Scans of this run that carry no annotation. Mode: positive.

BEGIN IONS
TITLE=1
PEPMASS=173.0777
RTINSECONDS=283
173.0749 999
141.0862 513
149.9390 437
127.1123 423
133.9299 409
148.9766 319
113.9390 264
132.0043 264
150.9681 187
96.9361 90
END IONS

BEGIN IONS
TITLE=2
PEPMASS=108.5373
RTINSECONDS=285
98.0117 999
90.9462 779
98.0648 749
END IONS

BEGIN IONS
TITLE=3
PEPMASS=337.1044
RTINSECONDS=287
268.1753 999
295.1800 840
107.0747 796
187.8887 796
318.9479 753
185.0248 709
313.2081 709
124.0757 666
205.1978 622
265.0008 622
END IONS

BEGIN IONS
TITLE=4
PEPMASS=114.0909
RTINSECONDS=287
114.0914 999
90.0196 108
END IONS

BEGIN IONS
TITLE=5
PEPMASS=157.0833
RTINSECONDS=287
157.0846 999
137.0633 268
121.0364 251
146.1656 226
122.0138 143
END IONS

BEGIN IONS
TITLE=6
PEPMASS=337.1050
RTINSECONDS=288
337.1000 999
82.9439 324
238.7559 301
298.1761 245
319.2816 245
321.1208 236
320.2913 217
151.0952 157
335.2266 130
END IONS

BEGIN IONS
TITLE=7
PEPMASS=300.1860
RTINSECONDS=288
193.1239 999
259.2330 959
285.1699 879
215.1052 799
203.0561 732
155.1814 719
201.0751 679
211.0945 679
209.1062 652
283.1758 639
END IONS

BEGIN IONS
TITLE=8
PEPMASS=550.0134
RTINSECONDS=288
540.4928 999
519.4958 611
159.0036 601
403.1698 601
531.3528 601
531.5189 601
525.9910 583
526.5018 583
440.1222 518
526.9897 518
END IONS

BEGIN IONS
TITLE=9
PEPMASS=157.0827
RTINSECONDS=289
157.0829 999
90.9728 212
129.0878 200
129.0540 196
END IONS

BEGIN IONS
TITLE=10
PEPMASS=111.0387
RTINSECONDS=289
87.0035 999
88.0212 719
96.0097 489
97.0301 489
99.0101 453
97.0085 280
100.0593 201
85.9970 151
102.0478 137
END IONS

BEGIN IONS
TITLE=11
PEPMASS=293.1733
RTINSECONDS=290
157.0511 999
162.0133 496
203.0938 456
204.9329 449
161.0532 382
293.1730 382
171.1443 375
235.0992 375
158.0549 355
291.1904 349
END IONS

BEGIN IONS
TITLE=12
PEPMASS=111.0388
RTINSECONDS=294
87.0010 999
77.9992 771
99.0082 757
99.9003 442
84.9641 371
89.9046 371
END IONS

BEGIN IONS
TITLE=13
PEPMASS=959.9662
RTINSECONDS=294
959.9637 999
125.0320 294
319.2214 289
459.1799 289
539.2135 256
391.0018 251
595.3095 240
293.1853 224
392.0836 224
402.8160 219
END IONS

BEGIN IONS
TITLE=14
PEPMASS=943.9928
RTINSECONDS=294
943.9941 999
386.4707 270
378.9802 255
750.7798 218
516.7719 196
441.3703 185
778.7067 185
422.9925 174
655.2746 174
741.3154 174
END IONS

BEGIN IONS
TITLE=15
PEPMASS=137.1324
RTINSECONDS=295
137.1339 999
81.0702 629
91.0543 247
82.0789 204
95.0855 174
END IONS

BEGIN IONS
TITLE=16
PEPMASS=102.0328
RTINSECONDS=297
97.0275 999
88.0247 666
84.9621 343
79.0147 312
98.1120 164
88.0965 123
END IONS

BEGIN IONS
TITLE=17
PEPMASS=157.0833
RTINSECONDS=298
157.0846 999
105.0172 180
83.0942 145
END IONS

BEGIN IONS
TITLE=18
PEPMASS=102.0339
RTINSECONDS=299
97.0272 999
84.9586 938
100.0326 913
91.0298 789
88.0227 752
END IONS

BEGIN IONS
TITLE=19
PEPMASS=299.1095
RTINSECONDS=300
95.0895 999
297.2451 744
189.1322 737
81.0735 475
171.1185 467
258.2707 425
265.1400 425
271.0872 418
227.0461 404
140.0634 397
END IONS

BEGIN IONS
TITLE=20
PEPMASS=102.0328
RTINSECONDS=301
97.0269 999
88.0220 768
79.0209 490
100.0336 234
94.0455 205
88.9946 70
85.0722 48
END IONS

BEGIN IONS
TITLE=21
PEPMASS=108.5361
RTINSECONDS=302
98.5113 999
87.0009 473
96.0085 366
93.1683 282
END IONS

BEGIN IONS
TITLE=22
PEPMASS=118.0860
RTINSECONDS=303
118.0859 999
76.9300 106
END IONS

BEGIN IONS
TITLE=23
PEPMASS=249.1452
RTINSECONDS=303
249.1485 999
97.9939 424
240.1401 392
149.1270 385
223.1445 307
154.0170 255
END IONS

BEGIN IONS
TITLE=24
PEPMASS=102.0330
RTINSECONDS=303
88.0225 999
79.0178 571
97.0280 571
100.0338 259
91.0259 218
97.0973 109
97.0771 49
85.0630 45
END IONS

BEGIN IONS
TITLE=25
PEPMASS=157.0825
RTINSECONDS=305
157.0823 999
114.0176 213
146.9020 213
86.0099 177
134.0404 168
81.0662 158
129.0156 158
115.0751 142
END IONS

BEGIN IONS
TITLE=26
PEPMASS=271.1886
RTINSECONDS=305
271.1920 999
171.1028 593
127.1190 560
154.0542 552
173.1240 495
249.9960 479
170.1082 447
229.2120 439
252.2390 382
111.1174 374
END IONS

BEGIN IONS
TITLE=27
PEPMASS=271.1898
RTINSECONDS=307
271.1920 999
229.9970 586
253.1681 565
83.0870 500
124.1177 420
211.2014 362
229.2138 304
107.0829 297
151.1465 297
225.1238 246
END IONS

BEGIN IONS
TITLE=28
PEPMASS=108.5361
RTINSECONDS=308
98.5135 999
97.5124 338
98.0097 272
98.8598 211
END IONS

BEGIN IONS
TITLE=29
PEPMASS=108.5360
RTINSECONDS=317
98.5129 999
87.0029 296
88.5077 286
87.1254 221
89.5055 211
87.2701 161
87.0919 141
99.9759 95
END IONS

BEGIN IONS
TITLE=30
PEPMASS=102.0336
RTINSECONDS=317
88.0225 999
79.0174 466
97.0282 460
79.0669 63
END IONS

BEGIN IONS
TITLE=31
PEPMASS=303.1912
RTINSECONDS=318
303.1943 999
247.0002 315
234.1158 232
121.0649 214
171.0145 214
260.2361 214
193.0467 199
89.0603 188
275.1620 170
233.0828 159
END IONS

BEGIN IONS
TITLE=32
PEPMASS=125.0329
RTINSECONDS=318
125.0320 999
104.5310 571
102.2166 369
END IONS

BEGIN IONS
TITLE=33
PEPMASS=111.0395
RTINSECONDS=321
87.0040 999
100.0374 630
88.0219 584
99.0119 577
79.0155 461
END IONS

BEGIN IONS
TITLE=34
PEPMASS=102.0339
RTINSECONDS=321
88.0239 999
79.0164 390
97.0267 350
89.0189 327
84.9566 278
100.0314 206
79.0311 121
100.0155 76
89.9196 63
END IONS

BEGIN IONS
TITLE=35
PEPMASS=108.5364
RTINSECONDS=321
87.0009 999
98.0116 467
86.9750 352
100.0652 74
END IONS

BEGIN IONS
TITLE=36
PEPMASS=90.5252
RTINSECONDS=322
88.0233 999
79.0190 404
END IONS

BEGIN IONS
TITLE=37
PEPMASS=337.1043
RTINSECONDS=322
337.1017 999
242.0230 253
272.0926 241
171.0194 233
220.0254 233
314.1479 233
296.1129 225
229.0993 193
297.2361 193
311.9565 189
END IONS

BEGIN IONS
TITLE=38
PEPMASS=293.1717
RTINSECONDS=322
203.0937 999
214.9185 683
194.9848 673
250.1561 663
282.1162 632
162.0639 602
103.0362 591
204.0998 581
161.0607 571
107.0705 551
END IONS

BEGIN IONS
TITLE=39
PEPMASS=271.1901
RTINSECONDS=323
258.1266 999
135.0758 895
248.0069 805
97.0966 790
211.9589 775
255.1742 746
117.0647 731
229.2142 716
105.0661 701
97.0653 686
END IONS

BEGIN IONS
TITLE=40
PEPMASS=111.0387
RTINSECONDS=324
87.0052 999
99.0126 727
88.0219 681
END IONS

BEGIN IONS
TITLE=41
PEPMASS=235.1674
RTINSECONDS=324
235.1654 999
219.1784 674
99.0793 537
111.0776 371
217.1099 342
86.0984 337
176.9720 337
177.1245 337
169.9889 285
192.9637 285
END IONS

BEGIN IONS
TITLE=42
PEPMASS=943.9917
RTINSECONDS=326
943.9985 999
250.8264 484
770.2249 476
168.0402 469
416.7840 461
582.9517 423
620.1107 407
367.1155 400
559.2367 384
841.2252 346
END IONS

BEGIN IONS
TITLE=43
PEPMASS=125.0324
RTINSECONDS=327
125.0808 999
124.0874 710
125.0290 297
124.9963 264
END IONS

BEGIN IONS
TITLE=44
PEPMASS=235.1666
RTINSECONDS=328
235.1671 999
219.0593 233
210.9500 181
216.9781 181
194.9432 175
86.0965 165
211.9647 165
176.9931 150
115.1326 144
151.9369 135
END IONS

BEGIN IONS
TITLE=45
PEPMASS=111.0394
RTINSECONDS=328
105.0131 999
87.0046 951
97.0241 838
79.0173 419
98.9804 419
87.0584 129
END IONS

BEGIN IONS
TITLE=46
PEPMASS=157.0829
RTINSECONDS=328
157.0817 999
121.1938 514
115.1283 369
124.1199 304
94.4410 43
END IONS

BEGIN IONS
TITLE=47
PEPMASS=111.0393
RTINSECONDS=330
99.0150 999
89.0132 541
87.0046 519
111.0398 503
97.0300 450
96.0085 435
100.0334 435
100.1269 168
END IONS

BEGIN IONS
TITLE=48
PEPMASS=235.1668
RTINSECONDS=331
235.1673 999
127.1101 450
212.9936 410
192.9592 337
218.0514 278
219.1713 265
169.9579 245
219.0477 172
160.9902 99
END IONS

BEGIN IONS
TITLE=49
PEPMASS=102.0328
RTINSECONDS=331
88.0231 999
97.0290 779
79.0169 620
91.0278 368
END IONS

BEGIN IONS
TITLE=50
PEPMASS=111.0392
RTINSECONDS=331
97.0291 999
96.0106 936
100.0275 860
99.0149 847
89.0133 594
75.9480 582
92.0721 480
87.0010 291
107.9549 253
END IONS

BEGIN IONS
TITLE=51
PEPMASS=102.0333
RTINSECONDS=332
88.0230 999
102.0338 245
100.0293 238
79.0166 209
END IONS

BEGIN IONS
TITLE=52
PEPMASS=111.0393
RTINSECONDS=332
99.0320 999
96.0087 741
102.0298 719
99.0141 662
74.9397 539
END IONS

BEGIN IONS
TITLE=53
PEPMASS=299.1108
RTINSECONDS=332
299.1130 999
263.1337 209
189.1294 194
93.0629 191
257.1888 191
152.9435 182
253.0387 182
239.2356 160
163.0146 148
294.7739 145
END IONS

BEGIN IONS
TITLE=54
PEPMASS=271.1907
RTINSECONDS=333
271.1895 999
212.1590 526
213.0750 500
151.9861 493
131.1061 466
121.0999 405
144.9928 391
244.2211 344
212.2082 338
248.9976 250
END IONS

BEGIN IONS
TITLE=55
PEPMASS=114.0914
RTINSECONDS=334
114.0925 999
113.0940 159
114.0665 159
114.0197 136
113.9624 128
END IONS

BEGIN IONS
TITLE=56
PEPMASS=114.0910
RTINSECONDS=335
114.0905 999
90.9443 88
END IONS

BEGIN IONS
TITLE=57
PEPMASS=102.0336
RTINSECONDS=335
88.0261 999
79.0168 808
80.0189 157
END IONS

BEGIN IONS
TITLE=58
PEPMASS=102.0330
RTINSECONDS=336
88.0217 999
79.0168 512
91.0240 285
97.0292 263
79.0299 223
END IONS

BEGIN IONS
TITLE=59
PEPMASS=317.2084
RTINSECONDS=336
317.2098 999
105.0335 255
299.2502 148
257.1439 139
276.1545 130
267.2156 123
206.0815 116
279.2184 116
125.0986 114
164.0823 114
END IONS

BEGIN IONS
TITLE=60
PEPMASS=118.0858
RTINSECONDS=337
118.0874 999
113.9645 197
106.4933 33
END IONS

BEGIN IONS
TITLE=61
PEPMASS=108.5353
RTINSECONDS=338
97.5144 999
98.5119 846
108.5340 489
89.9630 474
99.5767 146
97.5595 87
END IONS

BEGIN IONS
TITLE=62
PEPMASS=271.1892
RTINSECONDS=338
255.1795 999
245.0731 840
229.2138 743
89.0583 682
178.0554 682
225.1238 670
207.1445 621
111.0776 597
217.2008 573
135.0019 536
END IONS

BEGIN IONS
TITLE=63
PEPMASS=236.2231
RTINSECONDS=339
148.0246 999
145.1124 730
151.9419 705
201.1660 666
211.9648 589
215.0964 589
177.1572 525
219.1918 513
188.9229 436
135.0805 359
END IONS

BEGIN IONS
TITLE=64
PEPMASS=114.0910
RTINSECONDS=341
114.0915 999
89.3775 190
END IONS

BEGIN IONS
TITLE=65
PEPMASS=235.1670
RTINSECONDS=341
235.1668 999
135.9622 270
216.2087 270
123.1120 214
107.0850 207
91.0638 190
108.9570 183
220.2025 176
97.0262 166
219.1918 159
END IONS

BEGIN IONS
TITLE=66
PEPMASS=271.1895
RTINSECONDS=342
271.1906 999
256.2423 324
227.0727 303
229.9999 303
149.0615 277
125.0340 261
227.1776 251
151.1513 235
255.1710 230
253.0161 204
END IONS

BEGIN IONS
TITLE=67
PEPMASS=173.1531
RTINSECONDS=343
173.1517 999
97.0624 238
111.0859 238
166.1641 235
103.0731 217
89.0583 203
149.9418 195
133.9667 192
117.0841 188
150.9118 110
END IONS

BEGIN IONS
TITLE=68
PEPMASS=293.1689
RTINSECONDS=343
277.2130 999
203.0928 876
157.0504 745
74.9533 692
229.9487 658
167.0314 552
179.0753 482
212.9934 482
234.9284 456
275.1179 456
END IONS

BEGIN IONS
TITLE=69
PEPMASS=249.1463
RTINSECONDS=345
249.1486 999
101.9514 354
163.0170 250
174.1456 114
204.0886 114
222.1568 99
END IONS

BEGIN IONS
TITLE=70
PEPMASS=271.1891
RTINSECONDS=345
271.1905 999
248.0039 457
255.1800 457
129.8977 438
240.1525 385
235.1754 372
229.2152 327
226.1421 307
239.1308 294
95.0836 255
END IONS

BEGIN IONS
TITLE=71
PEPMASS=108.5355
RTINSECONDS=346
98.5122 999
89.5092 423
87.0036 353
88.5095 335
90.5258 335
97.5145 335
98.0120 316
105.0009 214
100.2523 102
89.7538 98
END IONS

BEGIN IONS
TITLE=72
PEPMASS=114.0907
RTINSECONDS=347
114.0913 999
102.5163 81
END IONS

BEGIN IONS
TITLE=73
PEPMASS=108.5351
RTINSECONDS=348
98.0116 999
87.0065 749
97.0261 699
98.0274 160
END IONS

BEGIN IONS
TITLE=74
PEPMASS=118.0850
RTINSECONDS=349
118.0861 999
108.5070 157
107.5153 110
100.0214 82
END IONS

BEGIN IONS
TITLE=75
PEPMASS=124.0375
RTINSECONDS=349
91.0258 999
80.0171 638
106.0014 493
124.0357 493
102.1059 144
END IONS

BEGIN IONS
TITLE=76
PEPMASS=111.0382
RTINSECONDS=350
98.5141 999
90.5249 945
99.5290 602
97.0280 572
99.0135 511
109.5262 442
79.1338 297
END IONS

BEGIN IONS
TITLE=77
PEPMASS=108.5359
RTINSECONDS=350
107.0191 999
96.0078 925
87.0009 839
89.0057 752
95.0234 728
98.9368 222
END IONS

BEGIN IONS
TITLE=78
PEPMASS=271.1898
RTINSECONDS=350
271.1881 999
111.1194 572
240.1585 557
179.0700 526
181.1912 412
245.1505 389
173.1291 336
249.1478 320
136.0085 297
145.0476 297
END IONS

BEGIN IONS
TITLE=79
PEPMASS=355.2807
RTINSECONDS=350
355.2834 999
121.0997 385
315.2658 361
123.1156 343
162.1398 343
349.3083 337
299.0846 307
333.2564 307
295.0738 289
316.1736 283
END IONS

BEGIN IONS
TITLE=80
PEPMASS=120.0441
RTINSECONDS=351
101.9473 999
106.0321 743
109.0274 561
84.9566 421
END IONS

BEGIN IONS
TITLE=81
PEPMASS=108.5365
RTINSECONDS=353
98.5128 999
106.5385 199
98.0145 172
106.5200 158
97.5144 153
101.8852 46
99.1744 41
END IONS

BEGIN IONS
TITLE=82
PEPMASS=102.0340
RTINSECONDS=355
79.0187 999
97.0301 539
100.0316 482
88.0183 402
84.9586 241
88.1135 63
END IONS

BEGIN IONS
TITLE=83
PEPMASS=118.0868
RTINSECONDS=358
118.0862 999
104.5308 131
END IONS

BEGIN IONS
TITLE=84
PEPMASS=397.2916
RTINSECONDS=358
397.2859 999
354.2263 464
356.8278 412
341.1820 400
341.2077 400
349.4198 354
394.9107 348
276.0453 335
296.3011 335
219.1034 322
END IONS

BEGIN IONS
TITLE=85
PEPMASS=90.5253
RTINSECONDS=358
88.0219 999
82.0249 427
77.9974 408
END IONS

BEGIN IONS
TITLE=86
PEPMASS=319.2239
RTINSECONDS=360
319.2278 999
234.9224 201
173.0246 149
180.8623 133
314.9202 133
216.0187 114
253.0858 104
267.0953 94
217.7725 49
296.6915 49
END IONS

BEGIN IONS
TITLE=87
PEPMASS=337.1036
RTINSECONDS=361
297.2050 999
337.1046 492
298.2051 338
313.1762 238
157.0468 227
308.8918 227
272.2436 215
294.1936 211
307.1891 177
298.2344 169
END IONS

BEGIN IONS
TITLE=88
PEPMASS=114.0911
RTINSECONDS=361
114.0902 999
95.9930 187
END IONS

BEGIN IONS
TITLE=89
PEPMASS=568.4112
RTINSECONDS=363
297.2051 999
294.1950 182
293.2095 129
431.3018 123
294.6943 92
431.8062 87
203.1118 53
298.2072 47
331.1859 22
297.1167 21
END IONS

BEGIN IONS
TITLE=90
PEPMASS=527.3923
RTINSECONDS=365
297.2036 999
253.1758 823
275.1514 588
353.0008 529
433.3260 520
295.2213 487
313.1767 487
341.0614 445
168.9798 428
487.0288 420
END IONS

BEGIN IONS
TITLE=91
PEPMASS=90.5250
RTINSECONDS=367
88.0220 999
END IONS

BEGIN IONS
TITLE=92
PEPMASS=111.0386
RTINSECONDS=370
88.0201 999
97.0272 717
87.0038 696
105.8889 373
103.8835 272
100.0155 222
END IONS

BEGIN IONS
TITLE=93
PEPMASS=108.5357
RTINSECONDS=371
98.5113 999
99.5310 464
88.8651 46
END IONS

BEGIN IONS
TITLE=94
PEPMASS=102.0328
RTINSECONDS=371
79.0172 999
88.0224 446
90.5262 362
99.5298 358
87.2273 144
88.8220 102
90.6847 74
END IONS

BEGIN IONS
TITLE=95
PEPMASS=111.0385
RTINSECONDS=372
102.0336 999
99.0127 551
109.0171 512
87.0046 464
79.0172 448
96.0066 424
97.0261 408
89.0114 360
END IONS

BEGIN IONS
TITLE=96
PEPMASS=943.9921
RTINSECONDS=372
943.9795 999
479.4413 529
873.9475 515
154.0910 462
289.0873 365
328.2021 365
549.1790 358
784.8925 343
486.7383 336
252.8643 328
END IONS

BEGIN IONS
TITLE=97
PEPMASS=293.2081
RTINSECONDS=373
293.2118 999
157.0475 326
277.2173 258
278.1234 211
238.1233 204
171.1208 190
192.9553 177
185.1273 170
269.1590 166
275.1508 166
END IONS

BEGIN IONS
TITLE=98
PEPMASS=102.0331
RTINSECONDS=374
88.0240 999
97.0281 543
100.0295 497
79.0182 357
84.9585 305
END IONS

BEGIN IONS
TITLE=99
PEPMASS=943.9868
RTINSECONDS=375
943.9982 999
830.8325 484
462.0767 401
425.2112 395
445.3089 363
520.9603 344
852.1060 318
518.9702 305
666.9540 305
527.1861 286
END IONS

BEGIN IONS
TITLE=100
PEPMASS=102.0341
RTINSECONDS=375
79.0156 999
97.0277 543
88.0222 246
102.0378 170
81.0501 166
END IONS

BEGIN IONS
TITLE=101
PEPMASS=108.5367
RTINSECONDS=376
98.5104 999
98.0314 443
97.5163 329
90.9476 312
87.0047 204
END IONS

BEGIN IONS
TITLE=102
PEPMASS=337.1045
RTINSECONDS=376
337.1039 999
209.2500 280
167.0855 264
177.0302 224
278.1635 214
209.1177 211
295.1526 211
297.1437 201
133.0847 195
234.0822 191
END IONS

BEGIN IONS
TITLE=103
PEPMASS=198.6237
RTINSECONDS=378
187.1212 999
181.1649 799
163.1450 515
166.0875 460
83.0853 436
196.1252 430
81.0755 363
97.1124 357
195.0518 327
179.1420 315
END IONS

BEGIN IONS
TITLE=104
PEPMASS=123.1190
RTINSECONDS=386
111.0379 999
97.0312 976
100.0302 905
123.1176 687
79.0191 546
88.0248 507
102.0306 492
91.0278 382
92.1236 242
101.9675 203
END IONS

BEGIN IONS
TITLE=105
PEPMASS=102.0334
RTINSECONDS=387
79.0160 999
88.0223 717
97.0298 377
100.0155 303
99.9757 125
88.0467 110
91.0941 110
END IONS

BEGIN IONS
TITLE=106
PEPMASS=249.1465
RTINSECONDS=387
215.0234 999
232.1031 971
153.9973 830
225.0909 816
231.1561 773
193.1183 689
181.1190 661
204.0742 633
220.1286 619
202.0148 577
END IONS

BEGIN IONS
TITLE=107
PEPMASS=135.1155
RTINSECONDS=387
135.1185 999
107.0890 496
97.9919 380
115.9981 356
93.0666 186
121.9764 108
END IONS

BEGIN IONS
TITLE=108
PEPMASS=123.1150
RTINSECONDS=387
123.1155 999
88.0201 708
97.0280 556
111.0398 408
113.0325 357
79.0191 347
91.0272 331
95.1029 321
102.0296 285
100.0314 275
END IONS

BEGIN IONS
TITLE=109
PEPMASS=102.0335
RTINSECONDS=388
88.0218 999
79.0179 819
91.0277 333
85.0299 317
97.0261 296
84.9603 217
97.0457 153
END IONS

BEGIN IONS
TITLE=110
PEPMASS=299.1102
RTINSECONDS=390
299.1142 999
275.1509 400
211.0513 266
267.0110 258
189.1306 221
297.2418 213
259.1755 202
109.0649 176
279.1790 172
213.1416 165
END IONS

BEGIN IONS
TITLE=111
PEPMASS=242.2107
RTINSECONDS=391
201.1859 999
183.1737 571
219.1963 332
202.1901 161
103.0747 139
184.1746 121
117.0886 113
89.0570 103
145.1232 98
95.0877 85
END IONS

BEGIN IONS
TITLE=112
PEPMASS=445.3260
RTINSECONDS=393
301.1424 999
233.1524 703
443.2940 574
372.1339 555
113.1341 527
149.1295 527
211.0541 500
103.0766 490
402.3092 481
212.1298 472
END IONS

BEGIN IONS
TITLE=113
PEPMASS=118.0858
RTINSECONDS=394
118.0852 999
100.0255 252
END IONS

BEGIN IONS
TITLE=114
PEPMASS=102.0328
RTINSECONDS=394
88.0231 999
79.0165 362
96.9987 331
84.9585 285
97.0270 238
81.0537 197
END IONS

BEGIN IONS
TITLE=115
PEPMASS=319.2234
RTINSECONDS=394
144.0080 999
309.2378 876
275.1575 835
165.1637 739
151.0951 726
216.1034 726
155.1070 712
291.9507 671
276.1609 657
193.0824 630
END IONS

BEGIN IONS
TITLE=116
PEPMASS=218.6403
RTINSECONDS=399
207.1351 999
121.0407 324
141.0485 316
196.1248 316
198.1294 281
133.0204 272
133.1007 264
163.0779 260
199.0674 260
133.0502 255
END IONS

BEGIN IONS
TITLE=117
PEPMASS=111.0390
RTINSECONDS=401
88.0201 999
79.0173 707
99.0101 676
87.0047 538
END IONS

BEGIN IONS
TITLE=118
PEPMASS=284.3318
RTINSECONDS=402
284.3304 999
265.2543 106
129.0916 84
210.1483 66
125.1298 65
264.0599 59
157.0220 57
243.1910 53
157.1192 52
140.0704 51
END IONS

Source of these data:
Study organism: Homo sapiens
Acquired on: maXis
Preparation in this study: Products extracted in 50:50 ethanol/water, dried, resuspended with internal standards (fluconazole, amitriptyline); UPLC C18 column, maXis Q-TOF, positive ESI, data-dependent MS/MS, m/z 80-2000.
Sample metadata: method: UPLC-Q-TOF maXis positive mode; material: personal beauty product
Study: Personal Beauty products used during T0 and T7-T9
